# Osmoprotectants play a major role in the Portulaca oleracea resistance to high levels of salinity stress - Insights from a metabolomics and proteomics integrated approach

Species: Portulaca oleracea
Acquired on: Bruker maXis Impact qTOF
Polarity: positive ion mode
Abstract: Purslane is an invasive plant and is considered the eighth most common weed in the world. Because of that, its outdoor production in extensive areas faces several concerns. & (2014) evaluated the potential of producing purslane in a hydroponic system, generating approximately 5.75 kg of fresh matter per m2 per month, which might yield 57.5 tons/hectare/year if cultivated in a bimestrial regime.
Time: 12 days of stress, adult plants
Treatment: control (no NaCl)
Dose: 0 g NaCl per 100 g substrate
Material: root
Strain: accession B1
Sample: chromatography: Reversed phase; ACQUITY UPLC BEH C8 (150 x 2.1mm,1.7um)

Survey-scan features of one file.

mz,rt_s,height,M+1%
897.1,657,9.4e2,-
285.0,657,1.6e3,-
372.3,657,1.0e3,-
489.8,658,9.2e2,-
868.1,658,8.8e2,-
397.4,659,1.0e3,-
777.9,659,9.9e2,-
838.6,659,9.3e2,-
482.4,660,1.0e3,-
354.3,660,9.7e2,-
739.2,660,9.0e2,-
388.2,661,8.7e2,-
461.4,661,1.2e3,-
327.2,662,2.0e3,-
700.8,662,1.2e3,-
353.3,662,1.1e3,-
397.3,662,1.0e3,-
307.2,662,2.3e3,-
662.1,662,8.2e2,-
362.9,663,1.8e3,-
681.5,663,9.0e2,-
925.7,663,8.8e2,-
954.7,664,9.4e2,-
777.9,664,8.2e2,-
354.3,665,9.3e2,-
368.4,665,8.6e2,-
313.3,665,8.5e2,-
301.1,665,1.5e3,-
700.5,665,9.0e2,-
362.9,666,1.9e3,-
327.0,666,1.2e3,-
1013.2,666,8.3e2,-
327.1,667,1.4e3,-
720.5,667,9.8e2,-
430.9,667,9.3e2,-
867.6,667,8.8e2,-
307.2,668,2.2e3,-
339.3,668,8.8e2,-
700.8,668,1.1e3,-
388.2,668,1.1e3,-
371.3,669,2.5e3,-
297.2,669,8.3e2,-
758.5,669,9.6e2,-
836.3,670,8.8e2,-
810.1,670,8.1e2,-
722.5,671,1.1e3,-
780.6,671,9.4e2,-
1013.2,671,8.5e2,-
360.3,672,9.4e2,-
327.2,672,1.7e3,-
797.9,672,9.0e2,-
430.9,673,1.0e3,-
875.0,673,1.0e3,-
324.2,673,9.8e2,-
294.9,673,2.5e3,-
362.9,673,1.4e3,-
719.9,674,1.1e3,-
431.2,674,8.7e2,-
777.9,674,9.0e2,-
1071.3,674,9.0e2,-
925.7,674,8.8e2,-
307.2,675,2.1e3,-
430.9,675,9.6e2,-
473.8,675,8.1e2,-
1042.2,675,8.2e2,-
797.6,676,9.9e2,-
739.2,676,9.3e2,-
327.2,676,1.4e3,-
816.9,676,1.1e3,-
720.2,676,8.7e2,-
509.8,676,8.3e2,-
693.5,677,8.8e2,-
301.1,678,1.3e3,-
362.9,678,9.6e2,-
430.9,678,8.6e2,-
664.5,678,9.0e2,-
868.1,678,8.1e2,-
307.2,679,2.3e3,-
809.6,679,8.3e2,-
308.2,679,8.5e2,-
758.9,680,1.2e3,-
839.1,680,9.6e2,-
362.9,681,1.4e3,-
327.2,681,1.5e3,-
896.6,683,8.1e2,-
285.0,683,2.0e3,-
780.6,684,1.1e3,-
430.9,684,1.0e3,-
359.3,684,9.2e2,-
297.2,685,1.0e3,-
461.4,685,9.0e2,-
301.1,685,1.8e3,-
654.3,685,9.2e2,-
816.9,685,8.8e2,-
324.2,686,1.1e3,-
468.4,686,8.8e2,-
838.6,686,9.7e2,-
313.2,687,8.4e2,-
354.3,687,1.2e3,-
523.9,687,1.1e3,-
